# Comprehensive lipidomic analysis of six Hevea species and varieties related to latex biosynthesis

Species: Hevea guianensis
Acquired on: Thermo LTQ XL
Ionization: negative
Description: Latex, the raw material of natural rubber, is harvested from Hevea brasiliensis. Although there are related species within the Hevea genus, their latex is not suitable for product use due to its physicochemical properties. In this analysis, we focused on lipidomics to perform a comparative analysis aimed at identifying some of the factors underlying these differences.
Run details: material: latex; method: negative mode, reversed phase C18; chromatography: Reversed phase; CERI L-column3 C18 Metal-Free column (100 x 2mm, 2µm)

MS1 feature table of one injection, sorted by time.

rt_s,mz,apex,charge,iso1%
325,249.1,1.5e4,-,-
325,1146.0,3.1e3,-,-
328,250.2,3.2e3,-,-
332,233.1,6.8e3,-,-
332,544.1,2.4e3,-,-
333,210.9,3.6e3,-,-
337,233.2,5.6e3,-,-
341,1106.1,3.3e3,-,-
343,880.4,1.9e3,-,-
344,1262.7,3.0e3,-,-
353,501.1,9.9e3,-,-
357,249.1,1.4e4,-,-
357,425.1,3.9e3,-,-
357,593.2,2.6e3,-,-
360,543.1,8.2e3,-,-
360,374.2,1.4e3,-,-
364,210.9,2.9e3,-,-
365,266.4,1.5e3,-,-
368,311.1,2.5e3,-,-
370,593.2,3.4e3,-,-
372,387.0,2.2e3,-,-
377,880.4,1.8e3,-,-
380,210.9,2.6e3,-,-
393,311.2,3.9e3,-,-
399,210.9,2.5e3,-,-
399,1262.7,2.5e3,-,-
403,214.9,2.2e3,-,-
403,544.0,2.2e3,-,-
409,517.1,2.4e3,-,-
419,1129.3,7.6e3,-,-
422,425.1,5.1e3,-,-
423,214.9,1.6e3,-,-
425,501.1,1.6e4,1,44
428,233.2,7.4e3,-,-
432,642.1,4.4e3,-,-
444,517.1,3.4e3,-,-
447,501.1,1.7e4,-,-
447,249.1,1.5e4,1,16
455,249.1,1.3e4,-,-
466,1262.7,2.3e3,-,-
468,517.1,4.2e3,-,-
475,249.1,1.3e4,-,-
477,501.1,1.6e4,-,-
477,210.9,2.7e3,-,-
478,325.2,4.1e3,-,-
479,233.2,6.4e3,-,-
480,543.1,7.7e3,1,30
480,880.4,2.1e3,-,-
482,1262.6,2.3e3,-,-
490,485.3,4.2e3,-,-
490,504.2,1.8e3,-,-
491,269.2,1.5e3,-,-
494,250.2,3.7e3,-,-
497,210.9,2.7e3,-,-
498,249.1,1.6e4,-,-
498,295.0,2.3e3,-,-
504,1122.3,3.4e3,-,-
507,233.2,7.1e3,-,-
510,485.3,5.0e3,-,-
514,211.0,3.8e3,-,-
517,880.4,2.3e3,-,-
519,503.1,5.9e3,-,-
526,573.4,2.7e4,1,32
526,1146.0,3.4e3,-,-
526,513.4,3.1e3,-,-
536,233.2,7.3e3,-,-
540,594.2,5.7e3,-,-
540,339.2,1.9e3,-,-
542,485.3,5.8e3,-,-
544,295.0,2.1e3,-,-
551,573.4,2.0e5,1,27
551,641.4,2.0e4,-,-
551,513.4,1.9e4,1,33
551,590.4,1.4e4,-,-
551,563.4,1.3e4,1,26
551,572.4,1.3e4,-,-
551,689.4,3.8e3,-,-
551,757.2,2.1e3,-,-
558,625.4,6.9e3,-,-
559,250.2,2.8e3,-,-
561,233.2,7.7e3,-,-
564,543.1,6.6e3,-,-
576,593.2,1.5e4,-,-
576,1146.0,2.3e3,-,-
576,638.2,5.1e3,-,-
586,485.3,1.1e4,1,36
586,757.2,4.3e3,-,-
589,210.9,2.2e3,-,-
593,214.9,2.0e3,-,-
596,637.1,9.9e3,-,-
600,729.2,2.5e3,-,-
602,1146.0,3.1e3,-,-
613,210.9,2.7e3,-,-
613,714.2,1.6e3,-,-
617,621.2,2.0e3,-,-
619,250.2,2.5e3,-,-
619,1262.7,2.4e3,-,-
621,425.1,5.4e3,-,-
623,233.2,6.4e3,-,-
625,485.3,6.9e3,-,-
625,594.2,5.9e3,-,-
633,1129.3,7.4e3,-,-
635,210.9,2.0e3,-,-
636,485.3,5.5e3,-,-
636,714.2,2.3e3,-,-
636,621.2,1.9e3,-,-
637,233.1,5.8e3,-,-
637,250.8,1.4e3,-,-
649,543.1,6.6e3,-,-
649,485.3,5.2e3,-,-
650,249.1,1.4e4,-,-
656,233.2,6.9e3,-,-
657,250.2,2.6e3,-,-
661,944.9,3.4e3,-,-
663,655.4,3.5e3,-,-
663,1122.3,3.2e3,-,-
669,577.2,3.9e3,-,-
672,729.2,3.6e3,-,-
685,543.1,6.0e3,-,-
687,250.1,2.6e3,-,-
687,485.3,6.5e3,-,-
687,425.1,3.6e3,-,-
689,994.9,3.7e3,-,-
691,1262.7,2.6e3,-,-
691,577.2,2.5e3,-,-
691,250.2,2.2e3,-,-
698,880.4,2.1e3,-,-
698,211.0,2.3e3,-,-
700,757.2,3.5e3,-,-
700,425.1,3.3e3,-,-
701,250.2,2.1e3,-,-
703,713.2,1.2e4,-,-
704,544.1,1.9e3,-,-
708,1163.0,1.6e3,-,-
711,249.1,1.5e4,-,-
711,485.3,6.4e3,-,-
715,642.1,3.3e3,-,-
716,1044.9,6.1e3,-,-
720,637.1,6.0e3,-,-
720,250.2,2.6e3,-,-
721,241.7,1.4e3,-,-
726,729.2,3.2e3,-,-
729,502.1,4.9e3,-,-
732,714.2,1.0e4,-,-
732,233.2,7.5e3,-,-
732,685.2,3.1e3,-,-
733,770.5,9.2e3,1,54
733,203.4,1.4e3,-,-
742,729.4,8.7e3,1,44
746,1106.1,3.5e3,-,-
746,713.2,2.2e4,-,-
746,425.1,4.2e3,-,-
746,1094.9,4.1e3,-,-
756,714.2,1.1e4,-,-
761,1262.7,2.3e3,-,-
764,233.2,7.1e3,-,-
764,250.1,2.7e3,-,-
766,485.3,5.2e3,-,-
768,1144.9,5.4e3,-,-
773,477.2,2.9e3,-,-
775,543.0,4.5e3,-,-
783,249.1,1.5e4,1,16
783,685.2,4.0e3,-,-
783,543.2,2.2e3,-,-
783,729.2,2.7e3,-,-
786,594.2,4.9e3,-,-
791,714.2,1.2e4,1,36
793,669.5,1.0e4,-,-
796,485.3,5.1e3,-,-
796,1122.3,2.8e3,-,-
801,1194.9,2.7e3,-,-
802,503.1,2.3e3,-,-
802,210.9,1.8e3,-,-
804,425.1,4.1e3,-,-
804,250.2,3.0e3,-,-
807,233.2,6.6e3,-,-
807,485.3,4.3e3,-,-
807,642.1,3.4e3,-,-
811,1129.3,7.9e3,-,-
812,881.2,2.3e3,-,-
813,543.1,6.1e3,-,-
815,714.2,1.3e4,-,-
815,660.4,6.9e3,-,-
820,461.4,3.3e3,-,-
820,295.0,2.3e3,-,-
820,1262.7,2.2e3,-,-
822,713.2,2.5e4,-,-
822,249.1,1.6e4,-,-
824,805.2,2.3e3,-,-
826,233.1,6.0e3,-,-
828,653.5,4.9e3,-,-
832,503.1,2.6e3,-,-
839,824.5,5.4e3,-,-
843,443.2,6.0e3,-,-
845,660.4,1.3e4,1,39
845,677.5,3.8e3,-,-
850,250.2,3.6e3,-,-
850,642.1,2.7e3,-,-
855,662.5,1.1e4,-,-
855,805.2,3.0e3,-,-
855,790.2,3.0e3,-,-
856,783.5,6.9e3,1,35
856,1262.7,2.4e3,-,-
860,642.1,2.6e3,-,-
866,662.5,1.4e5,1,39
866,679.5,3.9e4,1,45
866,652.4,3.0e4,1,48
866,233.2,7.8e3,-,-
866,616.5,6.6e3,-,-
874,477.2,4.0e3,-,-
877,517.1,2.6e3,-,-
882,1122.3,2.8e3,-,-
886,249.1,1.3e4,-,-
893,961.6,2.3e4,1,72
893,621.4,2.1e4,1,40
893,915.6,1.3e4,1,82
893,611.4,1.2e4,-,-
893,951.6,1.0e4,1,85
893,685.2,4.1e3,-,-
893,880.4,2.5e3,-,-
902,249.1,1.7e4,-,-
902,485.3,5.0e3,-,-
904,805.2,3.5e3,-,-
920,1262.7,2.2e3,-,-
923,233.1,5.9e3,-,-
923,250.2,3.2e3,-,-
926,355.3,4.0e3,-,-
926,642.1,3.4e3,-,-
928,233.1,6.4e3,-,-
935,1106.1,3.8e3,-,-
937,1122.3,2.9e3,-,-
939,594.2,4.4e3,-,-
941,789.5,4.8e3,-,-
943,1041.6,1.3e4,1,54
946,250.2,3.2e3,-,-
954,713.2,2.3e4,-,-
954,1146.0,3.3e3,-,-
955,790.2,3.8e3,-,-
955,517.1,3.0e3,-,-
964,233.2,6.8e3,-,-
968,1270.8,2.3e3,-,-
977,881.2,2.1e3,-,-
978,806.2,2.0e3,-,-
980,758.5,6.4e3,1,57
980,712.5,3.8e3,-,-
983,748.5,4.1e3,-,-
983,775.5,3.9e3,-,-
983,685.2,3.6e3,-,-
987,791.5,1.5e4,1,42
987,250.1,3.0e3,-,-
987,400.1,1.6e3,-,-
990,1135.7,5.4e3,-,-
990,669.4,4.3e3,-,-
991,641.1,9.3e3,-,-
994,249.1,1.4e4,-,-
994,1119.7,7.5e3,-,-
999,594.2,4.5e3,-,-
999,985.6,4.1e3,-,-
1001,250.1,2.8e3,-,-
1009,695.5,1.0e4,1,54
1016,383.4,1.8e4,-,-
1016,1189.8,3.9e3,1,89
1016,806.2,3.6e3,-,-
1021,517.1,3.5e3,-,-
1027,585.3,1.5e4,1,42
1031,767.5,5.8e3,1,52
1035,1106.1,3.0e3,-,-
1038,961.6,1.5e4,1,49
1038,793.5,1.1e4,1,54
1042,1254.8,2.5e4,1,68
1042,1227.7,1.5e4,1,78
1042,915.6,1.4e4,1,68
1042,1191.8,8.3e3,1,93
1049,1146.0,2.1e3,-,-
1052,987.6,9.2e3,1,61
1055,249.1,1.5e4,-,-
1055,543.1,5.4e3,-,-
1059,671.5,1.0e4,1,39
1064,740.6,1.1e4,-,-
1064,803.6,1.0e4,1,56
1064,397.3,3.5e3,-,-
1068,786.6,2.2e4,1,61
1068,697.5,1.6e4,1,45
1068,776.5,1.2e4,1,51
1068,594.2,5.1e3,-,-
1073,502.1,5.5e3,-,-
1073,250.1,2.5e3,-,-
1077,715.2,3.0e3,-,-
1080,593.2,1.0e4,-,-
1080,805.2,4.8e3,-,-
1084,218.7,1.6e3,-,-
1084,1262.7,2.4e3,-,-
1085,769.5,2.8e3,-,-
1087,233.2,6.8e3,-,-
1087,485.3,5.1e3,-,-
1091,642.1,3.0e3,-,-
1093,249.1,1.5e4,1,20
1099,882.2,2.6e3,-,-
1103,791.2,2.5e3,-,-
1106,1146.0,2.7e3,-,-
1110,1173.8,1.8e4,1,78
1110,795.6,1.1e4,-,-
1110,1129.3,7.4e3,-,-
1114,881.2,4.3e3,-,-
1118,673.5,4.6e3,-,-
1118,1122.3,2.7e3,-,-
1122,1175.8,1.2e5,1,78
1122,1221.8,9.0e4,1,83
1122,1238.8,4.2e4,1,71
1122,1211.8,3.7e4,1,82
1122,989.6,1.9e4,1,50
1126,1262.7,2.4e3,-,-
1130,485.3,4.1e3,-,-
1135,747.6,3.5e3,-,-
1139,699.5,1.6e4,1,36
1139,637.1,5.4e3,-,-
1139,767.5,2.8e3,-,-
1139,1190.6,1.9e3,-,-
1147,249.1,1.5e4,-,-
1147,814.6,5.3e3,1,82
1149,594.2,4.7e3,-,-
1149,804.6,3.2e3,-,-
1149,882.2,3.1e3,-,-
1153,642.1,2.5e3,-,-
1164,425.1,4.9e3,-,-
1167,250.2,2.6e3,-,-
1169,641.1,7.9e3,1,33
1171,667.5,3.5e3,-,-
1171,991.6,3.4e3,-,-
1173,234.2,1.4e3,-,-
1179,991.7,8.7e3,1,77
1181,685.2,3.7e3,-,-
1188,715.2,2.8e3,-,-
1190,701.5,5.4e3,1,50
1196,860.6,1.8e4,1,44
1196,877.6,1.2e4,1,32
1196,850.6,1.1e4,1,65
1196,814.6,6.2e3,1,68
1200,501.1,1.2e4,-,-
1200,641.1,7.9e3,-,-
1200,485.3,5.3e3,-,-
1212,593.2,1.1e4,-,-
1214,681.5,2.8e3,-,-
1217,249.1,1.7e4,-,-
1217,233.2,7.3e3,-,-
1220,729.2,2.6e3,-,-
1222,842.6,4.3e3,-,-
1230,806.2,5.1e3,-,-
1230,864.6,4.4e3,-,-
1230,828.7,4.3e3,-,-
1230,250.2,2.5e3,-,-
1231,874.7,9.6e3,-,-
1231,233.1,5.8e3,-,-
1231,891.7,4.2e3,-,-
1234,1050.7,2.4e3,-,-
1239,249.1,1.5e4,-,-
1248,485.3,4.5e3,-,-
1248,695.5,3.4e3,-,-
1252,425.1,5.0e3,-,-
1254,485.3,4.7e3,-,-
1257,1146.0,2.5e3,-,-
1257,305.1,1.9e3,-,-
1261,1262.7,2.3e3,-,-
1269,888.7,4.9e4,1,55
1269,878.6,2.9e4,1,58
1269,905.7,2.3e4,1,51
1269,842.7,1.7e4,1,50
1269,956.7,1.0e4,1,74
1269,219.8,1.8e3,-,-
1277,502.1,4.6e3,-,-
1284,737.6,6.2e3,-,-
1284,882.2,4.8e3,-,-
1293,870.7,1.0e4,-,-
1293,860.6,7.1e3,-,-
1293,685.2,4.1e3,-,-
1297,922.7,8.4e3,1,57
1297,1001.3,3.3e3,-,-
1301,902.7,9.4e3,1,73
1305,919.7,5.0e3,-,-
1305,892.7,4.8e3,-,-
1311,715.2,2.5e3,-,-
1315,952.7,3.5e4,1,61
1315,969.7,1.7e4,1,49
1323,485.3,5.2e3,-,-
1327,898.7,7.5e3,1,51
1327,233.2,7.1e3,-,-
1330,966.7,9.7e3,1,53
1330,1106.1,3.2e3,-,-
1334,916.7,1.7e4,1,69
1334,906.7,9.8e3,1,47
1334,933.7,9.1e3,-,-
1334,716.6,9.1e3,-,-
1334,743.6,9.0e3,-,-
1334,680.6,8.7e3,-,-
1334,726.6,7.0e3,-,-
1334,984.7,5.5e3,-,-
1345,924.7,5.1e4,1,59
1345,941.7,2.1e4,-,-
1345,914.7,1.3e4,1,64
1349,911.7,1.5e4,-,-
